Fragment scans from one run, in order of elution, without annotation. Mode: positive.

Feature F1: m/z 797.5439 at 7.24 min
524.369:100 546.350:90 525.374:25 547.351:22 104.112:19 184.074:11 487.275:10 526.383:6 105.113:4 548.358:4 488.283:3 179.114:3 525.301:3 405.232:3 504.298:3 103.080:3 506.344:3 549.352:2 627.478:2 89.065:2 538.240:2 427.940:2 566.419:2 795.529:2 126.025:2 782.524:2 124.991:2 177.054:2 113.875:2 653.543:2

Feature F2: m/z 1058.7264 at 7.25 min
546.351:100 524.371:53 547.356:29 525.374:18 1047.732:10 1048.735:7 526.394:7 104.110:5 548.353:5 1049.722:4 526.307:3 525.323:3 549.302:2 572.366:2 959.532:2 1056.666:2 677.366:2 482.332:2 599.364:2 549.362:2 133.087:1 1051.734:1 465.218:1 627.497:1

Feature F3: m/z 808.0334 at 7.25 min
546.351:100 547.359:30 184.075:28 524.374:17 104.114:6 548.358:5 804.551:5 805.559:5 487.288:3 525.375:3 160.109:3 508.347:3 501.377:3 792.575:3 304.170:3 144.121:2 746.479:2

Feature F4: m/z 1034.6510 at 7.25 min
524.367:100 525.373:31 546.352:28 547.352:11 184.075:7 104.112:6 526.375:6 526.312:5 506.358:4 341.299:3 487.282:3 548.354:3 508.309:3 342.303:2 509.324:2 550.377:2 526.269:2 548.288:2 527.384:2 184.039:1 482.313:1 550.353:1 105.116:1 297.242:1 550.292:1 565.314:1 544.339:1 367.312:1 421.264:1

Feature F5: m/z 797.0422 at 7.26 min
524.368:100 546.350:90 547.355:29 525.372:19 184.082:15 104.113:10 421.267:7 526.388:6 525.325:6 113.096:6 548.348:5 341.304:5 487.279:5 652.528:4 627.457:4 319.151:4 229.154:4 188.088:4 351.162:4 525.275:4 111.088:4 317.098:4 546.258:4 479.252:3 373.267:3 683.418:3 247.071:3 506.357:3

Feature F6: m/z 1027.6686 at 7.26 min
546.349:100 524.367:71 547.354:32 525.372:17 104.114:11 548.352:9 487.279:7 548.290:5 504.301:3 341.303:3 522.355:3 526.314:2 526.374:2 498.231:2 547.301:2 207.063:2 184.072:2 508.356:2 494.336:2 180.102:2 105.124:2 280.179:2 572.362:2 510.283:2 576.340:2

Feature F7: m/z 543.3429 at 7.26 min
487.277:100 104.111:38 488.279:7 146.984:6 86.102:4 341.302:4 443.260:1

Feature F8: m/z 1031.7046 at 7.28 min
524.368:100 546.350:34 525.372:27 547.350:14 184.075:11 104.111:9 508.337:8 548.292:5 526.372:5 504.309:4 487.278:4 490.314:3 526.303:3 341.303:3 509.337:3 367.320:3 548.349:2 506.363:2 623.319:1 510.354:1 421.267:1 197.087:1 524.254:1 186.130:1 201.128:1 482.336:1

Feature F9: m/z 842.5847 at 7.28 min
546.349:100 547.351:35 104.111:33 487.278:27 488.283:8 548.355:6 524.356:3 489.291:2 184.072:2 146.981:2 341.308:2 183.049:2 86.101:1 542.370:1 342.301:1 221.189:1 241.100:1 317.293:1 206.146:1 243.124:1 84.085:1

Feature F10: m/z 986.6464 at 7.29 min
524.370:100 525.368:30 546.348:30 341.301:16 184.073:14 104.109:9 547.353:6 106.052:5 526.369:5 504.322:5 506.353:5 526.321:4 548.357:4 508.332:4 487.277:4 421.266:4 526.290:4 342.305:4 524.285:3 483.314:3 482.307:3 367.317:3 548.305:3 506.317:3 498.294:3 423.297:2 457.298:2 505.292:2 584.316:2 185.077:2 320.120:2 353.139:2 459.260:2 225.113:2 267.271:2 148.120:2

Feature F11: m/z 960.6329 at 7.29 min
524.366:100 525.374:44 546.358:39 184.075:29 526.316:21 341.306:20 104.112:16 482.311:11 155.012:10 548.349:8 169.032:7 483.338:7 508.298:7 421.267:7 506.349:7 485.252:6 172.104:6 342.304:6 547.345:6 343.315:6 216.059:5 229.117:5 133.089:5 131.082:5 280.234:5 468.346:5 487.269:4 411.238:4 490.353:4 550.289:4 107.089:4 295.197:4 536.359:4 242.020:4 425.344:4 464.302:4

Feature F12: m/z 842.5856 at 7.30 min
546.351:100 547.354:29 487.277:26 104.111:23 488.279:8 548.356:6 548.299:3 489.287:2 105.112:1 524.359:1 341.302:1 184.075:1

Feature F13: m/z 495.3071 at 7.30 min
184.074:100 104.110:51 155.012:50 98.988:33 86.102:16 125.002:10 156.014:9 197.079:9 313.285:8 95.091:7 239.240:7 241.194:6 173.024:5 116.996:5 495.302:5 185.083:5 124.033:5 229.046:5 93.077:4 135.117:4 97.109:4 493.292:4 408.407:4 201.170:4 85.033:4 113.004:4 192.054:4 86.037:4 303.194:4 123.085:4 163.016:4 230.055:4 196.093:4 219.001:4 237.103:4 163.085:4

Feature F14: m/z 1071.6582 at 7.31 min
546.350:100 547.357:36 548.294:35 550.383:14 524.369:11 549.300:10 487.275:7 184.073:5 591.310:4 341.295:4 488.272:3 104.112:3 468.339:3 525.360:3 526.305:3 303.166:2 570.273:2 526.384:2 146.981:2 180.109:2 572.354:2 467.321:2 106.052:2 209.159:2 605.408:2 563.278:2 613.274:2 354.306:2

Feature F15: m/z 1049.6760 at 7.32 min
524.370:100 525.374:30 526.312:22 341.303:14 508.296:6 421.272:6 527.317:5 546.350:5 184.073:5 526.375:4 342.304:4 1047.742:4 106.054:4 509.309:3 572.366:3 104.112:3 506.360:2 260.055:2 354.299:1 538.381:1 548.301:1 550.401:1

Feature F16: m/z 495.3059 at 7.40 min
155.013:100 184.074:58 98.988:30 173.024:9 140.070:7 91.062:6 104.113:5 123.082:5 125.000:5 229.048:4 493.315:4 86.102:3 151.155:3 156.014:3 93.074:3 88.044:3 137.058:3 165.123:3 137.134:3 195.142:3 187.148:3 95.092:3 80.976:3 123.029:3 341.308:3 134.988:3 211.136:3 476.345:3 316.233:3 174.142:3 113.006:3 273.148:3 322.263:3 333.156:3 189.165:3 383.196:3

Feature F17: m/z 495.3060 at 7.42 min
155.012:100 184.074:84 98.989:70 140.071:27 104.110:12 173.016:8 109.104:6 323.290:6 495.300:5 107.089:5 149.103:5 463.157:4 87.104:4 197.129:4 225.164:4 125.010:4 160.110:4 179.098:4 258.094:3 154.952:3 313.278:3 208.072:3 274.214:3 390.209:3 111.044:3 461.351:3 185.024:3 247.069:3 83.091:3 98.963:3 210.139:3 219.103:3 233.202:3 105.073:3 339.218:3 223.133:3

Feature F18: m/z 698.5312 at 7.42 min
346.270:100 375.248:23 347.274:17 345.235:15 169.027:6 376.251:4 348.274:3 184.075:3 399.251:2 372.742:2 201.123:1 275.172:1 696.299:1 400.266:1 554.418:1

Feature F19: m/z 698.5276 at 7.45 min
346.269:100 375.248:29 345.239:28 347.276:17 169.027:14 184.074:10 376.253:8 347.213:4 343.221:4 348.281:4 237.107:3 103.077:3 695.515:3 275.172:3 695.462:3 395.249:2 400.273:2 325.244:2 169.089:2 97.028:2 283.255:2 698.529:2 344.211:2 399.255:2 333.279:2 147.110:2 113.003:2 98.112:2 142.032:2 293.143:2 279.118:2 342.214:2 199.096:2 114.010:2 147.045:2 167.053:2

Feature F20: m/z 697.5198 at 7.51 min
697.519:100 346.268:16 347.269:3 375.249:3 169.029:3 345.233:3 695.503:2 184.075:2 554.430:2 343.221:2 371.258:2 219.130:1 191.143:1 164.031:1 280.228:1 369.167:1 546.344:1 213.152:1 181.009:1 265.136:1 377.254:1 262.182:1 563.249:1 112.984:1 249.159:1 660.395:1 159.070:1 210.078:1 276.147:1 410.222:1 695.415:1 271.053:1 344.206:1 230.067:1 352.209:1 431.272:1

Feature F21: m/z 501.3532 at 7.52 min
501.352:100 499.355:9 313.268:8 107.090:7 149.096:7 151.076:5 337.247:5 319.302:5 337.278:5 193.081:4 417.304:4 145.101:4 160.109:4 164.009:4 163.150:4 219.117:4 421.172:4 483.337:4 212.149:4 184.068:4 307.265:4 277.137:4 336.002:4 418.339:4 461.268:4 193.103:4 499.306:4

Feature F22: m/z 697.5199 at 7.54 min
697.520:100 346.271:3 279.230:1 563.271:1 347.274:1 695.503:1 695.438:1

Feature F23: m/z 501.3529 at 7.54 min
501.354:100 177.054:12 173.136:11 184.073:10 123.044:10 205.064:9 341.306:9 422.265:7 181.043:7 221.076:7 499.377:7 387.221:6 93.077:6 191.051:6 255.157:6 206.187:6 86.099:6 147.122:6 144.105:6 313.265:6 187.082:5 382.300:5 183.118:5 251.087:5 251.160:5

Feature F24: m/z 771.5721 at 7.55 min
443.312:100 351.249:38 444.315:28 461.325:17 352.253:9 447.251:8 445.314:6 375.251:4 184.071:3 353.252:2 417.243:2 484.337:2 351.208:2 441.322:2 463.324:2 237.222:2 340.272:2 445.244:2 169.028:1 462.319:1 311.256:1 386.310:1 769.536:1 135.119:1 191.137:1 129.021:1 157.135:1 182.078:1 160.081:1 125.133:1 327.152:1 111.118:1 191.021:1 446.235:1 220.210:1 439.221:1

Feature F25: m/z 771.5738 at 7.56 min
351.248:100 443.312:97 444.315:32 352.254:23 184.073:18 444.351:13 461.326:12 447.244:11 445.323:10 417.238:5 311.259:5 469.234:5 462.363:4 375.248:4 353.254:4 156.100:3 296.191:3 95.094:3 143.109:3 163.082:3 89.064:3 385.091:3 251.093:3 581.297:3 429.198:3 285.034:3 356.283:3 376.247:3 471.385:3 385.180:2 135.125:2 133.090:2 181.083:2 198.132:2 299.144:2 461.274:2

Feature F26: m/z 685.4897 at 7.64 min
353.255:100 352.252:83 351.247:62 385.186:32 237.219:30 354.260:21 311.254:12 383.187:10 177.112:10 387.185:9 329.275:7 219.205:7 386.186:6 683.422:6 355.253:6 238.225:6 355.215:5 255.232:5 191.131:5 301.212:5 312.251:4 209.083:4 147.101:3 183.053:3 481.218:3 357.191:3 683.494:3 121.104:3 113.132:3 388.181:3 133.089:3 259.238:3 220.050:3 588.392:3 683.297:3 137.062:3

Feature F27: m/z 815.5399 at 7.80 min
461.262:100 184.074:35 462.267:26 313.272:14 183.044:13 149.002:7 401.264:5 421.266:4 463.266:3 377.268:3 337.269:2 263.238:2 433.282:2 201.055:2 427.354:2 459.351:2 133.089:2 155.015:2 435.277:2 459.282:2 185.078:2 378.269:1 415.210:1 127.018:1 437.186:1 338.274:1 459.252:1 402.271:1 422.261:1 147.105:1

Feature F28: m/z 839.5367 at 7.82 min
461.263:100 483.243:35 487.281:26 462.265:20 149.000:11 484.239:10 184.073:9 377.264:8 401.266:6 314.272:6 378.271:5 463.281:5 485.360:5 459.343:5 487.350:5 485.256:4 183.040:4 313.269:4 457.320:4 353.267:4 247.241:4 339.282:3 357.278:3 427.349:3 205.192:3 345.231:3 415.218:3 483.320:3 277.193:2 184.046:2 191.113:2 175.110:2 414.242:2 435.211:2 421.272:2 486.364:2

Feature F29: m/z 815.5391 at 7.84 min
461.262:100 462.266:25 184.074:23 149.001:4 463.269:4 313.271:3 183.042:3 377.262:2 427.353:2 459.351:2 413.188:1 339.288:1 378.267:1 169.028:1 147.105:1

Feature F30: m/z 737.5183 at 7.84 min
378.267:100 379.270:84 377.264:68 380.273:29 263.235:28 411.201:17 245.225:16 337.272:9 264.238:8 413.192:8 412.203:8 383.239:7 409.198:6 184.074:6 381.276:3 246.230:3 338.275:2 383.732:2 287.238:2 414.198:2 410.211:2 735.519:2 271.045:2 381.244:2 163.149:2 408.199:2 734.504:2 176.150:2 381.741:1 416.203:1 315.084:1 334.173:1 367.793:1 288.250:1 378.175:1 193.154:1

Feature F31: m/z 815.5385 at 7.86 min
461.261:100 184.074:24 462.264:23 463.271:4 377.263:4 149.000:3 313.274:2 337.266:2 339.285:1 245.222:1 185.083:1 459.348:1 183.039:1

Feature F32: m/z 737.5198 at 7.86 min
378.267:100 379.269:69 377.264:59 380.274:27 411.203:18 263.235:17 245.224:7 412.209:7 337.271:6 264.241:5 413.200:4 184.075:4 383.252:3 355.277:3 338.277:3 381.280:3 381.248:2 409.209:2 169.025:2 408.205:2 246.230:2 383.746:2 384.243:2 121.103:2 299.078:2 409.191:2 245.029:2 313.098:1 265.243:1 379.193:1 382.743:1 385.192:1 415.199:1 414.217:1 410.230:1 135.122:1

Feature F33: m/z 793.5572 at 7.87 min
183.043:100 313.272:80 421.269:22 314.276:19 201.052:11 184.046:6 155.014:6 422.271:4 184.074:4 439.275:3 377.263:3 651.530:2 315.278:2 169.025:2 239.235:2 127.013:2 652.530:2 257.250:1

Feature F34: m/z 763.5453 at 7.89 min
169.028:100 184.075:97 113.003:29 187.037:16 409.272:16 297.283:6 95.089:6 185.078:5 326.305:5 313.275:5 221.224:5 170.026:5 188.038:5 377.268:4 410.284:4 184.044:4 406.297:4 411.280:4 337.283:4 111.121:4 335.168:4 263.239:3 213.054:3 327.307:3 183.054:3 409.221:3 186.080:3 298.280:3 411.198:3 107.087:2 408.245:2 151.020:2 269.060:2 330.281:2 379.253:2 374.270:2

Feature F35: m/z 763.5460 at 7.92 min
184.074:100 169.027:80 113.004:35 187.038:12 409.267:7 335.161:6 297.275:6 185.080:5 337.272:5 127.020:4 183.042:4 377.261:4 410.275:4 165.170:4 245.228:4 221.223:3 186.074:3 133.091:3 407.287:3 110.105:3 393.239:3 170.029:3 188.036:3 95.089:3 339.291:3 171.035:3 411.281:2 223.130:2 357.261:2 87.088:2 130.098:2 357.184:2 180.153:2 313.271:2 658.421:2 154.168:2

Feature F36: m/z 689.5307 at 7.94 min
377.265:100 335.254:29 378.268:21 336.262:5 333.234:4 379.262:3 379.289:2 121.105:2 332.226:2 339.142:2 245.221:2 335.157:2 253.080:2 324.200:2 687.483:2 161.122:1 589.401:1 295.227:1 337.256:1 147.112:1 151.118:1 184.079:1 252.106:1 109.102:1 158.981:1 269.121:1 281.063:1 315.128:1 177.108:1 217.022:1 337.162:1 93.073:1 191.027:1 669.100:1 179.127:1 355.264:1

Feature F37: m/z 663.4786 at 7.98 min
663.478:100 309.127:15 263.244:12 377.265:11 323.201:11 337.228:10 367.254:9 309.092:9 133.095:8 349.233:8 661.444:7 198.085:7 661.490:7 173.123:6 307.221:6 271.114:6 335.242:6 307.184:6 310.127:6 661.364:6 95.093:6 153.054:6 156.108:6 305.178:6 205.115:5 125.096:5 337.276:5 181.088:5 296.204:5 312.104:5 350.251:5 311.101:5 257.135:5 277.196:5 179.147:5 338.222:5

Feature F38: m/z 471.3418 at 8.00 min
471.342:100 321.272:25 153.083:10 152.081:5 299.257:5 155.014:5 125.135:4 165.101:4 237.112:4 151.074:4 98.989:4 121.069:4 209.073:4 291.190:3 93.078:3 214.071:3 469.341:3 223.096:3 157.015:3 179.063:3 348.101:3 140.070:3 241.071:3

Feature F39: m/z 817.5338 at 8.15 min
184.075:100 169.026:59 409.272:15 461.262:13 297.274:7 185.080:6 161.117:5 299.299:5 187.040:5 83.091:5 410.280:5 89.067:4 377.262:4 113.001:4 239.242:4 437.184:4 298.279:4 147.102:4 337.268:4 101.062:3 221.229:3 151.076:3 221.138:3 282.276:3 111.121:3 466.293:3 191.125:3 463.195:3 487.266:3 431.259:3 435.262:3 387.741:3 158.972:3 293.194:3 313.270:3 125.131:3

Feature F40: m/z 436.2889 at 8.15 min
113.003:100 169.026:41 313.270:11 155.013:8 165.095:8 95.089:7 109.101:7 121.103:5 135.048:5 135.111:5 97.070:5 127.020:5 408.242:4 417.182:4 175.079:4 111.119:4 246.115:4 125.002:4 165.061:3 188.155:3 97.104:3 303.111:3

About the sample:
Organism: Mus musculus
Mass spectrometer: maXis 4G
Treatment: taurocholic acid gavage
Material: colon
Extract: methanol-water (7:3)
Study: Bile acids gavage experiment
